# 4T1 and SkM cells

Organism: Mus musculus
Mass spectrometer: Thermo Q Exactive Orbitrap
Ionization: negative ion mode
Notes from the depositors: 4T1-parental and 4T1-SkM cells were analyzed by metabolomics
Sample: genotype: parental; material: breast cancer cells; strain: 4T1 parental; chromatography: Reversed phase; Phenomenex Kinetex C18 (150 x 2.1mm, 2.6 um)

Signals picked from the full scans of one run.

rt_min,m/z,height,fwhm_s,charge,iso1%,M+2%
4.11,130.094,4.3e3,15,-,-,-
4.12,314.785,8.7e3,12,-,-,-
4.12,96.055,5.3e3,13,-,-,-
4.12,145.922,3.3e3,3,-,-,-
4.13,144.056,6.2e3,17,-,-,-
4.14,107.035,4.8e4,12,-,-,-
4.14,165.077,6.3e3,18,-,-,-
4.15,133.051,1.7e4,19,-,-,-
4.15,186.078,5.9e3,12,-,-,-
4.15,190.073,4.3e3,11,-,-,-
4.16,136.897,1.1e4,4,-,-,-
4.16,270.889,3.5e3,4,-,-,-
4.16,132.055,5.3e4,14,1,9,-
4.16,99.924,2.7e4,7,-,-,-
4.16,157.051,1.4e4,12,-,-,-
4.16,171.067,1.3e4,11,-,-,-
4.16,177.077,8.2e3,20,-,-,-
4.16,202.073,6.5e3,14,-,-,-
4.16,108.055,6.4e3,23,-,-,-
4.16,173.046,6.2e3,24,-,-,-
4.16,197.909,5.2e3,5,-,-,-
4.16,320.837,4.4e3,6,-,-,-
4.17,150.066,3.1e4,19,-,-,-
4.17,145.051,3.0e4,12,-,-,-
4.17,232.979,2.5e4,44,-,-,-
4.17,342.798,1.6e4,7,-,-,-
4.17,121.051,1.5e4,15,-,-,-
4.17,131.035,1.4e4,9,-,-,-
4.17,146.071,8.1e3,14,-,-,-
4.17,134.071,6.8e3,21,-,-,-
4.17,341.796,6.2e3,10,-,-,-
4.17,168.077,5.9e3,16,-,-,-
4.17,164.082,5.7e3,12,-,-,-
4.17,394.867,5.6e3,16,-,-,-
4.17,155.946,5.4e3,20,-,-,-
4.17,193.910,5.0e3,17,-,-,-
4.17,260.818,4.2e3,8,-,-,-
4.18,336.795,1.7e4,9,-,-,-
4.18,200.858,1.6e4,8,-,-,-
4.18,150.055,4.7e3,32,-,-,-
4.18,240.859,4.2e3,8,-,-,-
4.18,163.889,4.0e3,7,-,-,-
4.18,187.133,3.9e3,5,-,-,-
4.18,135.038,3.7e3,7,-,-,-
4.18,214.073,3.6e3,4,-,-,-
4.19,107.037,8.6e3,13,-,-,-
4.19,141.988,6.0e3,51,-,-,-
4.19,377.005,4.2e3,5,-,-,-
4.19,139.061,4.1e3,7,-,-,-
4.20,338.795,3.1e4,9,-,-,-
4.20,236.870,2.9e4,40,-,-,-
4.20,339.796,2.1e4,9,-,-,-
4.20,189.077,1.3e4,19,-,-,-
4.20,201.077,5.3e3,5,-,-,-
4.20,125.928,5.1e3,8,-,-,-
4.20,176.046,4.7e3,4,-,-,-
4.20,135.066,4.3e3,7,-,-,-
4.20,116.078,4.0e3,4,-,-,-
4.20,241.870,3.5e3,4,-,-,-
4.21,340.796,4.5e4,8,-,-,-
4.21,337.796,2.9e4,10,-,-,-
4.21,334.797,2.2e4,10,-,-,-
4.21,147.067,1.0e4,15,-,-,-
4.21,187.062,9.3e3,14,-,-,-
4.21,239.860,5.4e3,7,-,-,-
4.21,262.819,5.0e3,9,-,-,-
4.21,142.040,4.7e3,7,-,-,-
4.21,142.943,4.0e3,6,-,-,-
4.21,100.924,3.9e3,7,-,-,-
4.21,201.944,5.3e3,3,-,-,-
4.22,180.077,5.7e3,46,-,-,-
4.22,206.905,5.6e3,37,-,-,-
4.23,125.054,5.6e3,9,-,-,-
4.23,185.092,4.3e3,17,-,-,-
4.23,118.898,4.0e3,11,-,-,-
4.23,154.025,3.5e3,4,-,-,-
4.25,240.945,2.1e4,30,-,-,-
4.25,256.846,9.7e3,15,-,-,-
4.25,145.922,5.2e3,19,-,-,-
4.26,198.965,1.1e4,10,-,-,-
4.26,196.928,1.0e4,22,-,-,-
4.26,138.909,9.7e3,7,-,-,-
4.26,192.077,6.0e3,16,-,-,-
4.26,149.054,4.9e3,41,-,-,-
4.26,129.017,4.5e3,33,-,-,-
4.27,220.913,1.6e4,10,-,-,-
4.27,188.939,1.5e4,10,-,-,-
4.27,232.944,8.7e3,8,-,-,-
4.27,244.875,6.6e3,8,-,-,-
4.27,224.915,6.6e3,10,-,-,-
4.27,122.966,5.9e3,17,-,-,-
4.27,180.951,5.3e3,33,-,-,-
4.27,142.061,4.9e3,19,-,-,-
4.27,177.982,4.9e3,4,-,-,-
4.27,102.955,2.1e4,14,-,-,-
4.27,157.011,7.8e3,9,-,-,-
4.27,180.925,7.0e3,10,-,-,-
4.27,157.920,5.8e3,21,-,-,-
4.27,270.942,5.4e3,7,-,-,-
4.27,268.942,4.6e3,7,-,-,-
4.27,223.020,4.3e3,5,-,-,-
4.27,92.927,4.0e3,4,-,-,-
4.27,113.925,3.7e3,5,-,-,-
4.28,100.984,9.1e4,35,-,-,-
4.28,164.956,8.0e4,15,-,-,-
4.28,152.977,6.9e4,8,-,-,-
4.28,166.993,4.9e4,9,-,-,-
4.28,181.009,2.5e4,10,-,-,-
4.28,194.988,2.1e4,7,-,-,-
4.28,113.988,2.0e4,13,-,-,-
4.28,142.995,1.3e4,10,-,-,-
4.28,209.004,1.3e4,6,-,-,-
4.28,116.971,1.2e4,13,-,-,-
4.28,121.030,9.0e3,4,-,-,-
4.28,230.955,7.5e3,9,-,-,-
4.28,158.943,7.3e3,16,-,-,-
4.28,150.961,6.7e3,12,-,-,-
4.28,178.979,5.5e3,12,-,-,-
4.28,236.921,5.5e3,11,-,-,-
4.28,274.906,5.2e3,16,-,-,-
4.28,256.927,5.2e3,7,-,-,-
4.28,264.916,5.1e3,8,-,-,-
4.28,258.942,4.6e3,4,-,-,-
4.28,197.067,4.2e3,11,-,-,-
4.28,272.958,4.1e3,5,-,-,-
4.28,68.994,3.9e3,4,-,-,-
4.29,178.972,4.3e4,17,-,-,-
4.29,162.959,3.9e4,9,-,-,-
4.29,190.954,3.3e4,7,-,-,-
4.29,218.949,3.1e4,6,-,-,-
4.29,206.897,2.2e4,8,-,-,-
4.29,204.970,2.1e4,10,-,-,-
4.29,232.965,2.0e4,6,-,-,-
4.29,180.972,1.8e4,8,-,-,-
4.29,184.949,1.8e4,12,-,-,-
4.29,228.931,1.7e4,5,-,-,-
4.29,184.915,1.6e4,11,-,-,-
4.29,156.954,1.4e4,14,-,-,-
4.29,246.960,1.3e4,8,-,-,-
4.29,200.954,1.3e4,9,-,-,-
4.29,118.950,1.2e4,16,-,-,-
4.29,152.938,9.8e3,22,-,-,-
4.29,260.976,8.5e3,10,-,-,-
4.29,198.931,8.2e3,10,-,-,-
4.29,104.952,8.2e3,10,-,-,-
4.29,246.981,7.9e3,7,-,-,-
4.29,262.976,6.4e3,6,-,-,-
4.29,234.981,5.7e3,8,-,-,-
4.29,248.960,5.5e3,9,-,-,-
4.29,276.992,5.5e3,5,-,-,-
4.29,184.875,5.4e3,12,-,-,-
4.29,220.965,5.3e3,6,-,-,-
4.29,118.968,4.5e3,9,-,-,-
4.29,375.293,3.6e3,4,-,-,-
4.29,206.967,3.5e3,6,-,-,-
4.30,186.938,8.5e3,7,-,-,-
4.30,114.989,6.9e3,13,-,-,-
4.30,244.971,5.8e3,10,-,-,-
4.30,136.968,3.8e3,3,-,-,-
4.32,138.018,6.1e3,8,-,-,-
4.32,184.889,4.6e3,39,-,-,-
4.32,208.072,4.0e3,6,-,-,-
4.32,174.961,3.4e3,4,-,-,-
4.33,256.854,4.0e3,6,-,-,-
4.33,116.958,3.9e3,19,-,-,-
4.34,187.888,5.2e3,52,-,-,-
4.34,76.957,4.7e3,18,-,-,-
4.34,196.072,4.3e3,16,-,-,-
4.34,253.987,4.0e3,4,-,-,-
4.34,135.066,3.6e3,5,-,-,-
4.34,171.040,3.6e3,7,-,-,-
4.34,209.102,3.6e3,4,-,-,-
4.34,110.969,3.4e3,5,-,-,-
4.35,168.102,4.5e3,12,-,-,-
4.35,127.995,3.3e3,4,-,-,-
4.37,91.029,1.0e5,33,-,-,-
4.37,136.014,4.0e3,7,-,-,-
4.38,154.050,4.9e3,16,-,-,-
4.38,176.046,4.4e3,21,-,-,-
4.38,163.039,3.5e3,3,-,-,-
4.39,262.819,4.1e3,7,-,-,-
4.39,133.024,3.6e3,5,-,-,-
4.40,143.914,4.3e3,9,-,-,-
4.40,140.071,3.9e3,8,-,-,-
4.42,82.953,4.0e3,3,-,-,-
4.42,138.055,3.7e3,13,-,-,-
4.42,260.852,3.0e3,4,-,-,-
4.43,262.853,6.8e3,24,-,-,-
4.43,158.056,4.9e3,21,-,-,-
4.43,209.067,4.7e3,8,-,-,-
4.43,109.003,4.3e3,11,-,-,-
4.43,178.941,3.6e3,5,-,-,-
4.44,120.037,3.8e3,7,-,-,-
4.44,168.989,3.5e3,5,-,-,-
4.45,241.870,4.3e3,8,-,-,-
4.45,211.133,3.3e3,6,-,-,-
4.45,259.853,3.3e3,7,-,-,-
4.45,162.030,4.1e3,20,-,-,-
4.45,365.218,4.1e3,4,-,-,-
4.45,154.025,3.6e3,6,-,-,-
